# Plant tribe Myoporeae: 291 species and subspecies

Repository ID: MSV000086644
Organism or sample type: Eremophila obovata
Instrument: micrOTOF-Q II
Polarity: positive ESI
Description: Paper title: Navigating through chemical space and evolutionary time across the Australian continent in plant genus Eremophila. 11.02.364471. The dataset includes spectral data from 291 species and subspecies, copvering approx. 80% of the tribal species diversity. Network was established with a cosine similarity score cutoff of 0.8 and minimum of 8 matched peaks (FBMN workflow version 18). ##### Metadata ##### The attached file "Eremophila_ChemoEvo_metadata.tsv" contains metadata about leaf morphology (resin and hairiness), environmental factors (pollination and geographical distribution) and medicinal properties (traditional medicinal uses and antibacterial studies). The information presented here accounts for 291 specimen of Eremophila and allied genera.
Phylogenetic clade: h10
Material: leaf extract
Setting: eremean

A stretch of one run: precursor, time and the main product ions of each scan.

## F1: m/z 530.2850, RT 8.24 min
81.0698 11
121.0981 10
139.1106 7
145.0569 5
149.0948 100
150.1012 10
167.1056 89
168.1098 9
248.1660 15
293.1381 14
311.1484 54
312.1503 14
329.1567 56
330.1632 10

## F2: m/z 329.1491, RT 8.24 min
81.0350 8
81.0679 17
85.0301 8
93.0327 8
93.0704 18
97.0272 8
109.0275 8
111.0425 10
121.1010 29
127.0375 9
131.0861 6
149.0956 100
150.1008 8
167.1059 21

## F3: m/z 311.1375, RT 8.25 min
69.0328 20
79.0553 36
81.0324 14
85.0285 12
93.0699 82
94.0743 10
97.0300 11
111.0439 18
121.1008 56
131.0844 16
149.0965 100
150.0981 15
167.1035 16
208.1294 10

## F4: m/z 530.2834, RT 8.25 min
81.0708 13
121.0981 7
145.0504 7
149.0961 100
150.0980 12
167.1058 91
168.1092 11
293.1413 19
294.1449 7
311.1498 67
312.1479 12
329.1581 61
330.1631 16
331.1701 6

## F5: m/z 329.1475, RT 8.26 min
69.0343 8
79.0549 6
81.0315 8
81.0692 18
85.0269 9
93.0696 17
97.0297 8
99.0434 5
109.0280 6
111.0448 10
121.1016 30
149.0958 100
150.1013 11
167.1056 6

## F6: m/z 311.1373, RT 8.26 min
69.0330 19
79.0539 33
81.0323 9
85.0270 10
91.0534 8
93.0322 7
93.0700 75
97.0271 21
107.0477 7
111.0470 7
121.1010 45
149.0963 100
150.0974 16
167.1030 8

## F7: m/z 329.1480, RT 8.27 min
69.0329 8
79.0527 12
81.0347 8
81.0698 19
85.0273 6
93.0694 22
97.0273 9
109.0263 6
111.0434 8
121.1016 29
127.0380 7
149.0958 100
150.1005 11
167.1059 10

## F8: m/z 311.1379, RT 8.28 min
69.0344 10
79.0555 31
81.0359 10
85.0286 12
93.0315 9
93.0701 63
97.0289 12
105.0674 13
111.0446 17
121.1000 47
122.1025 9
131.0844 11
149.0955 100
150.0997 13

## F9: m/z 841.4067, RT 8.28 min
149.0948 29
167.1079 16
275.1312 14
293.1397 17
311.1497 100
312.1500 17
329.1612 40
330.1620 8
347.1734 6
459.2509 10
585.2772 7
621.2895 31
622.2834 13
639.3025 15

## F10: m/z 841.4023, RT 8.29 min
149.0960 29
167.1069 18
275.1258 10
293.1356 13
311.1479 100
312.1494 18
329.1579 40
330.1591 6
347.1644 7
459.2356 9
603.2852 12
621.2874 32
622.2916 11
639.3003 18

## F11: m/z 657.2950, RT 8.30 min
81.0695 6
149.0954 100
150.1001 9
167.1055 53
168.1073 7
275.1321 14
293.1356 17
311.1484 100
312.1595 22
329.1557 33
330.1581 8
459.2360 7
621.3090 5
622.3145 5

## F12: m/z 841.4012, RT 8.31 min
149.0958 29
167.1068 23
275.1288 11
293.1374 13
311.1487 100
312.1519 14
329.1577 42
330.1606 8
347.1687 8
585.2686 9
603.2724 10
621.2875 34
622.2932 11
639.2955 13

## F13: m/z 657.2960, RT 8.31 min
81.0668 5
121.1015 5
127.0341 5
149.0966 100
150.0981 13
167.1069 49
275.1259 12
293.1398 16
311.1505 100
312.1561 13
329.1592 25
330.1618 7
459.2279 8
621.2958 8

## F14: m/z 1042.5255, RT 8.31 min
167.1076 10
293.1406 3
311.1496 33
312.1578 5
329.1570 100
330.1588 17
347.1674 5
495.2520 5
513.2683 10
530.2941 90
531.2971 18
532.2841 8

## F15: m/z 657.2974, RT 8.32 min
127.0380 8
149.0957 100
150.1025 11
167.1060 65
168.1090 10
275.1272 7
293.1379 20
294.1322 6
311.1497 95
312.1528 21
329.1613 30
459.2324 8
621.2840 12
639.2950 6

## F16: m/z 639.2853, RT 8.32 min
81.0706 7
127.0355 7
149.0957 100
150.0997 12
167.1061 29
196.8049 5
215.1457 5
293.1360 18
294.1354 5
311.1486 57
312.1482 15
329.1586 8
459.2254 4
603.2776 5

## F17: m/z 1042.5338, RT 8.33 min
167.1086 10
293.1388 5
311.1487 45
312.1559 5
329.1585 100
330.1616 15
347.1748 7
495.2549 7
513.2672 7
530.2935 94
531.2993 29
532.2986 8

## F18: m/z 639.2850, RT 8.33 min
81.0701 9
127.0402 7
149.0968 100
150.0995 17
167.1054 40
168.1093 6
293.1346 19
311.1495 62
311.2393 6
312.1468 12
312.1833 8
329.1513 10
585.2659 6
621.3060 9

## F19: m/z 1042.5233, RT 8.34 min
167.1066 7
311.1478 41
312.1507 6
329.1585 100
330.1640 19
347.1713 5
495.2572 6
513.2664 9
514.2635 5
530.2930 85
531.3001 22
532.3010 5

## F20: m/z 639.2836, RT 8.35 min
93.0682 7
97.0394 5
105.0678 5
121.0998 7
147.0924 6
149.0961 100
150.0968 11
167.1068 32
168.1086 7
293.1429 8
311.1515 51
312.1515 7
329.1598 12
621.2932 7

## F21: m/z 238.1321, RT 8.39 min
81.0695 11
85.0637 9
93.0684 31
94.0792 6
105.0750 6
107.0905 9
109.0636 15
123.0836 17
135.1208 6
137.0545 8
151.0764 100
152.0800 20
159.1158 7
193.1232 8

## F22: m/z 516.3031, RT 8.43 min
81.0687 13
93.0800 10
107.0857 19
135.1177 100
136.1196 14
149.0951 35
150.0964 8
167.1057 37
168.1071 11
249.1728 7
311.1454 45
312.1688 10
329.1600 48
330.1600 8

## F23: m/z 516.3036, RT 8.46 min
81.0686 10
93.0700 9
107.0823 12
135.1169 100
136.1279 7
149.0962 45
150.1028 11
167.1059 75
233.1481 9
293.1445 8
311.1498 48
312.1404 7
329.1601 56
330.1655 13

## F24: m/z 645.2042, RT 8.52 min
81.0682 32
121.1013 11
139.1113 6
149.0968 87
150.0978 13
167.1066 70
168.1111 8
293.1361 19
311.1514 24
312.1629 5
317.0663 100
318.0670 20
329.1576 27
330.1718 6

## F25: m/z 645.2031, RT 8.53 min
81.0690 30
121.1014 9
139.1140 5
149.0967 80
150.0986 8
167.1066 61
168.1115 7
293.1392 21
311.1463 27
312.1486 5
317.0665 100
318.0675 17
329.1572 31
330.1671 7

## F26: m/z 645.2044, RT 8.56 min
81.0697 28
93.0690 5
121.1003 10
149.0959 93
150.1003 9
167.1067 68
168.1106 8
293.1367 18
311.1487 28
312.1531 5
317.0646 100
318.0683 16
329.1578 32
330.1630 6

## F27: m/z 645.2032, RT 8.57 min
81.0694 31
121.1008 12
139.1120 5
149.0961 92
150.1010 9
167.1062 72
168.1096 9
293.1375 18
311.1491 29
312.1526 4
317.0649 100
318.0667 21
329.1591 34
330.1615 5

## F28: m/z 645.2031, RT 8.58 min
81.0697 25
121.1019 10
139.1105 5
149.0953 83
150.1004 10
167.1070 65
168.1084 8
293.1378 16
311.1483 26
312.1536 5
317.0652 100
318.0692 17
329.1577 34
330.1613 6

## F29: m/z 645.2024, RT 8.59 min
81.0691 29
93.0702 4
121.1010 10
139.1113 5
149.0959 85
150.0999 8
167.1064 64
168.1104 6
293.1374 17
311.1479 25
317.0649 100
318.0679 15
329.1595 32
330.1629 5

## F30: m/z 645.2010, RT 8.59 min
81.0697 31
121.1015 11
139.1121 6
149.0962 92
150.0998 11
167.1060 73
168.1084 8
293.1379 24
311.1473 30
312.1545 4
317.0653 100
318.0695 16
329.1589 34
330.1635 5

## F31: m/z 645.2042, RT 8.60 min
81.0697 26
121.1017 9
139.1106 6
149.0961 85
150.0991 9
167.1064 66
168.1111 8
293.1385 19
311.1480 26
312.1498 6
317.0646 100
318.0676 17
329.1604 30
330.1611 7

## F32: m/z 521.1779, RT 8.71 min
137.1718 5
149.0970 48
149.1327 5
193.0505 100
194.0629 11
207.1373 8
219.2073 7
228.1202 8
237.2147 6
293.1357 11

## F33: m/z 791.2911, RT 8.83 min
149.0945 23
163.0372 100
164.0463 7
167.1091 32
293.1370 14
309.0920 9
310.0887 8
311.1512 10
313.1531 8
365.1857 7
473.1807 19
474.1708 11
491.1877 35
492.2592 8

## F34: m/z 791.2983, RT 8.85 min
149.0955 33
163.0383 100
164.0465 7
167.1073 25
168.1112 10
293.1356 11
309.0962 12
311.1449 8
473.1816 17
474.1766 9
491.1868 35
492.1912 9
619.2377 10
637.2524 10

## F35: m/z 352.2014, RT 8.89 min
81.0693 45
85.0640 41
95.0859 32
124.0763 19
137.1312 71
138.1385 17
147.0806 40
152.0669 29
170.0775 20
196.0602 18
203.1406 16
204.1399 57
232.1325 100
250.1448 41

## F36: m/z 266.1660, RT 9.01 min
79.0516 5
81.0700 96
82.0288 5
84.0443 12
85.0658 11
95.0836 9
107.0858 5
109.1024 7
110.0231 10
121.0610 5
137.1316 17
164.1073 100
165.1094 12
166.0754 6

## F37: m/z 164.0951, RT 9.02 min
79.0531 18
80.0541 7
81.0690 100
82.0251 7
82.0720 9
84.0420 5
91.0522 13
93.0678 7
95.0527 9
105.0684 5
108.0853 6
117.0666 5
119.0876 6

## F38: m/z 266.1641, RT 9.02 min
79.0561 4
81.0700 82
82.0723 11
84.0426 8
85.0643 9
95.0845 6
105.0688 4
131.0813 5
137.1343 13
147.1221 6
161.1512 4
164.1056 100
165.1117 8
174.0955 5

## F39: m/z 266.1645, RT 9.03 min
71.0134 4
79.0546 5
81.0688 100
82.0307 4
84.0446 8
85.0653 8
95.0860 8
105.0670 4
110.0200 6
111.0074 4
137.1340 13
164.1073 88
165.1045 7
169.1068 4

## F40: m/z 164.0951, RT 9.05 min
77.0399 6
79.0535 26
81.0691 100
82.0245 10
82.0721 9
89.0419 5
91.0525 6
105.0678 14
117.0693 6

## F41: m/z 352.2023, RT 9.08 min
81.0683 16
85.0645 21
86.0590 11
119.0858 41
124.0764 9
137.1321 20
204.1412 26
232.1336 100
233.1400 18
250.1432 54
251.1485 16
316.1884 34
317.1964 9
334.1971 14

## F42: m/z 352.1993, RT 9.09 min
81.0718 18
85.0637 17
86.0590 24
98.0589 11
119.0854 43
137.1326 26
147.0791 20
204.1398 25
232.1329 100
233.1341 24
250.1440 61
316.1917 33
317.1953 12
334.1989 18

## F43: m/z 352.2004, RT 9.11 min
81.0699 18
85.0634 32
86.0590 12
119.0862 38
124.0753 10
147.0824 10
152.0660 8
204.1392 27
232.1332 100
233.1455 14
250.1424 50
316.1891 24
317.1914 8
334.1946 11

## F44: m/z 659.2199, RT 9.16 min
149.0954 11
181.1124 6
331.0801 100
332.0809 16
333.1516 5
641.2162 14
642.2211 15

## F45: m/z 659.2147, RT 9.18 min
149.0961 22
331.0796 100
331.2203 5
332.0845 8
641.1390 6
641.2237 30
642.2372 17

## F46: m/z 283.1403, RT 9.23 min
81.0690 10
85.0644 23
101.0246 56
105.0692 9
107.0814 15
121.0601 7
135.0779 8
139.0804 6
159.1138 12
178.1414 8
185.0811 100
186.0863 12
205.1222 14
225.0794 7

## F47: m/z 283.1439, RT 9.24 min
85.0641 45
91.0513 10
93.0687 10
95.0882 5
101.0219 71
107.0868 8
121.0650 6
121.1069 5
159.1100 5
177.1277 12
185.0812 100
186.0807 13
205.1200 10
221.1380 5

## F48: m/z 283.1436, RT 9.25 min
57.0769 7
83.0473 6
85.0639 31
86.0676 6
99.0098 7
101.0232 96
107.0861 9
121.0576 6
135.0847 6
163.0779 6
177.1284 9
185.0811 100
186.0896 8
205.1291 6

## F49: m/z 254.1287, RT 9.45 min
60.9384 4
81.0681 6
91.0538 5
157.0855 6
164.0684 5
166.0475 4
178.0850 100
179.0919 37
189.1753 4
206.1207 13
208.1445 5
221.1398 42
222.1381 9

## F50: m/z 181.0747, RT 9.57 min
65.0395 11
67.0523 10
77.0386 20
79.0530 74
81.0683 18
91.0547 100
93.0695 12
105.0698 27
107.0855 47
115.0565 26
117.0673 49
119.0612 11
135.0810 23
145.0996 8

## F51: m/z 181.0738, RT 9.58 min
65.0372 14
77.0367 23
79.0537 76
81.0364 11
81.0695 13
91.0549 100
105.0703 29
107.0520 7
107.0848 53
108.0856 8
115.0546 21
117.0715 25
121.0624 10
135.0801 29

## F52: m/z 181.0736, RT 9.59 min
65.0392 11
77.0390 23
79.0537 69
81.0710 17
91.0537 100
92.0618 11
93.0327 9
93.0684 20
105.0681 16
107.0853 45
115.0548 23
117.0699 33
135.0784 23
145.1042 12

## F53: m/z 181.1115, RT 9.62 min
77.0372 37
79.0532 72
81.0697 22
91.0536 100
93.0692 21
103.0530 11
105.0696 42
107.0852 36
115.0557 11
117.0664 28
121.0624 28
130.0798 13
135.0767 18
145.1010 64

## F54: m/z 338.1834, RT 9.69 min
81.0720 10
85.0636 15
95.0841 4
137.1315 11
177.0541 5
182.0377 4
190.1226 100
191.1253 15
208.1418 4
236.1261 49
237.1286 16
256.1758 7
274.1768 15
320.1866 5

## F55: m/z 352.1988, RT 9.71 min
81.0692 18
85.0633 14
86.0617 15
95.0859 8
119.0844 65
137.1324 21
152.0726 9
203.1341 12
204.1355 43
232.1334 100
233.1384 21
250.1416 57
251.1463 13
334.2039 9

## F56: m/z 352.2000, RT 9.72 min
81.0690 12
85.0645 12
86.0600 14
119.0855 37
137.1317 17
147.0838 8
165.1332 6
204.1393 39
232.1335 100
233.1338 18
250.1429 40
251.1456 11
316.1926 6
334.1996 6

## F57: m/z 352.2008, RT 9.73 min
81.0690 18
85.0656 8
86.0606 13
119.0849 41
137.1320 16
147.0799 13
165.1280 8
204.1389 22
232.1337 100
233.1383 16
250.1427 55
251.1443 14
316.1943 11
334.2120 6

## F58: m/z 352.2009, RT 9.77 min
81.0709 9
85.0663 5
86.0610 16
119.0857 35
137.1328 16
147.0816 9
152.0708 5
204.1400 22
232.1323 100
233.1337 13
250.1459 53
251.1480 10
316.1900 9
334.1919 6

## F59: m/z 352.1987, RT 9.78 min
81.0693 12
85.0648 7
86.0614 18
119.0858 49
120.0882 8
137.1313 20
147.0789 13
204.1422 30
205.1413 6
232.1332 100
233.1378 23
250.1434 47
251.1422 13
316.1937 11

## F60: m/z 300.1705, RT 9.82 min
79.0531 9
85.0648 12
101.0189 10
107.0861 15
117.0673 7
121.1077 5
135.0786 14
163.0753 100
164.0777 10
185.0788 9
201.1258 5
206.0822 4
219.1409 12
220.1376 4

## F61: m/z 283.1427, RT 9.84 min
79.0544 19
85.0636 27
91.0548 18
93.0701 10
105.0720 4
107.0484 9
107.0849 31
117.0687 12
121.0637 6
135.0808 31
145.0606 5
163.0749 100
164.0779 13
219.1371 6

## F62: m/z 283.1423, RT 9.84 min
79.0545 22
85.0651 17
91.0544 11
101.0229 5
105.0697 8
107.0502 5
107.0856 28
117.0697 12
119.0871 4
135.0799 24
153.0890 4
163.0753 100
164.0773 9
219.1384 5

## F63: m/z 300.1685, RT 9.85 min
79.0521 5
85.0650 15
91.0570 4
107.0852 11
117.0682 5
121.0646 3
135.0797 24
163.0752 100
164.0788 10
185.0811 3
219.1355 5

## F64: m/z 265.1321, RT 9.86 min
79.0537 42
85.0655 71
91.0550 19
105.0694 24
107.0845 63
117.0720 23
131.0852 22
135.0806 59
159.0797 22
163.0758 100
173.1303 24
201.1277 21
218.1514 63
219.1382 73

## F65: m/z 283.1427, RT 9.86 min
77.0370 3
79.0545 16
85.0644 22
91.0540 14
93.0713 4
107.0861 24
108.0909 4
117.0691 11
119.0858 4
121.0642 4
135.0798 30
163.0760 100
164.0792 10
219.1376 7

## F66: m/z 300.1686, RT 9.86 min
79.0558 6
85.0641 12
91.0534 4
105.0676 5
107.0856 14
117.0708 7
135.0810 17
163.0757 100
164.0796 13
219.1365 5

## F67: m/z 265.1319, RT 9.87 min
79.0529 34
85.0643 59
91.0532 22
93.0665 15
107.0863 32
117.0691 19
135.0809 45
136.0841 14
163.0762 100
173.1317 17
177.0899 21
201.1258 17
218.1537 49
219.1383 59

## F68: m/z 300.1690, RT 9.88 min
79.0537 8
85.0648 14
91.0524 5
107.0849 12
117.0693 5
135.0817 17
163.0750 100
164.0785 11
219.1377 3

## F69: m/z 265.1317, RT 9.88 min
79.0519 27
85.0650 54
91.0536 22
107.0834 33
117.0694 22
131.0852 15
135.0787 38
159.0792 15
163.0761 100
173.1317 15
177.0929 15
201.1345 12
218.1523 28
219.1373 42

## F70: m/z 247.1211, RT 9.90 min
81.0698 12
105.0682 8
107.0836 7
120.0913 8
131.0882 24
135.0786 8
159.0775 21
165.1083 10
173.1314 8
177.0852 16
187.0753 8
201.1235 34
219.1380 100
220.1415 13

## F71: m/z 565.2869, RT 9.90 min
85.0644 9
163.0748 100
164.0791 12
181.0849 4
247.1340 5
265.1437 21
266.1443 4
283.1540 6

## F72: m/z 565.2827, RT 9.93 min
85.0644 6
163.0754 100
164.0799 11
165.0887 4
181.0870 6
209.0817 4
247.1378 4
265.1414 25
266.1457 11
283.1498 15

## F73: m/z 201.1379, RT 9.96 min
67.0560 8
69.0733 13
79.0521 10
81.0699 100
82.0686 11
93.0673 6
95.0851 93
96.0869 9
105.0745 9
109.0998 18
121.0986 8
135.1290 6
137.1321 32
155.1395 8

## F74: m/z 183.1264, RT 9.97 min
67.0519 17
69.0687 48
79.0541 8
81.0698 74
93.0691 17
95.0543 8
95.0851 100
96.0887 6
97.0947 5
109.1017 6
137.1316 14
138.1336 8
147.1142 7

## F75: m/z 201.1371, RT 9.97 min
67.0540 8
69.0701 9
79.0541 7
81.0698 100
82.0742 4
85.0641 4
93.0682 4
95.0851 61
96.0856 5
105.0703 9
109.1020 9
137.1324 25
147.1167 3
155.1440 3

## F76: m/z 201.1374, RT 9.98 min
67.0545 15
69.0692 26
79.0533 11
81.0695 100
82.0740 8
85.0657 6
95.0852 94
96.0884 5
99.0809 6
105.0692 11
109.0995 12
121.0990 5
137.1325 31
155.1446 8

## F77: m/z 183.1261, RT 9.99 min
67.0555 18
69.0690 18
79.0540 14
80.0627 3
81.0696 100
82.0719 11
93.0686 6
95.0848 90
105.0688 4
107.0824 3
109.1025 11
114.9575 4
123.1195 5
137.1315 23

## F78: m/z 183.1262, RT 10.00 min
67.0548 18
69.0687 23
77.0381 6
79.0542 18
81.0706 100
91.0528 6
93.0684 8
95.0864 71
105.0683 11
109.1011 13
121.1130 5
122.1067 5
137.1308 33
138.1319 5

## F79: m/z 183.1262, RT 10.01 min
66.0431 3
67.0542 16
69.0694 12
79.0535 14
81.0697 100
82.0740 7
93.0689 4
95.0856 86
97.9704 3
99.0804 4
105.0708 10
107.0865 5
109.1038 11
137.1324 13

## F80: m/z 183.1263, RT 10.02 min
67.0531 15
69.0695 13
79.0534 15
81.0696 100
82.0731 5
85.0631 4
91.0514 3
93.0718 6
95.0857 75
105.0691 13
107.0972 3
109.1014 8
137.1317 23
147.1172 5

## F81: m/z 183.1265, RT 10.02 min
65.0375 3
67.0525 22
69.0706 14
71.0827 3
73.0283 4
79.0538 14
81.0689 100
82.0730 5
93.0686 12
95.0852 82
105.0684 7
107.0780 3
109.1040 5
137.1312 20

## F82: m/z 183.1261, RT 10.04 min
65.0456 7
67.0574 7
69.0696 32
79.0543 18
81.0702 100
82.0763 9
93.0676 11
95.0846 92
96.0914 8
97.0648 6
105.0691 6
109.0977 12
137.1302 38
147.1109 7

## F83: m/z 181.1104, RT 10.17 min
69.0689 18
79.0539 36
81.0678 29
91.0532 30
93.0699 51
95.0865 36
105.0692 33
107.0847 100
119.0865 13
121.0649 22
121.0996 50
125.0587 23
135.1170 54
163.1098 24

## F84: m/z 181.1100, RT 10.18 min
69.0691 14
79.0544 37
81.0689 25
91.0540 31
93.0700 71
95.0856 32
105.0694 31
107.0854 100
121.0639 18
121.0999 52
125.0592 18
135.1162 54
145.1005 19
163.1122 29

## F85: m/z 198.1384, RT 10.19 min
79.0540 10
81.0654 13
93.0677 20
95.0860 21
107.0521 8
107.0847 44
119.0898 8
121.1008 33
135.1172 57
139.0698 18
145.0987 8
153.1258 8
163.1124 32
181.1216 100

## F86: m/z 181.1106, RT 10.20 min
77.0385 19
79.0539 25
81.0697 25
91.0546 32
93.0698 98
95.0851 30
105.0704 20
107.0852 100
119.0843 20
121.0634 22
121.1006 51
135.1166 67
145.1019 23
163.1115 26

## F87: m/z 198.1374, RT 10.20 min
81.0696 14
93.0690 27
95.0859 18
107.0857 67
121.0622 10
121.1004 31
123.0784 10
135.1166 94
136.1156 10
139.0780 15
145.0976 24
163.1136 39
181.1236 100
182.1265 15

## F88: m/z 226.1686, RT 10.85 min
67.0536 17
69.0319 4
69.0686 16
79.0590 5
81.0333 100
81.0701 21
83.0485 10
95.0492 17
95.0851 6
109.0629 5
109.1297 4
125.1020 6
151.1115 20
207.1796 5

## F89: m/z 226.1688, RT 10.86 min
67.0525 17
69.0683 15
79.0542 7
81.0338 100
81.0704 20
82.0352 8
83.0503 7
91.0534 8
95.0486 35
95.0804 7
105.0711 7
123.1145 15
133.1017 9
151.1130 9

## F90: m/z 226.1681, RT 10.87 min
67.0551 13
69.0680 34
76.0741 6
79.0623 7
81.0328 100
81.0683 22
83.0489 13
93.0703 13
95.0479 19
95.0767 5
109.0678 9
133.0987 6
151.1118 13
207.1906 8

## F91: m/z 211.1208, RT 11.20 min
79.0528 7
81.0699 12
85.0619 4
91.0563 3
93.0675 15
95.0491 12
95.0838 14
105.0689 10
123.0807 26
123.1132 5
124.0862 3
133.0692 13
151.0739 100
152.0813 8
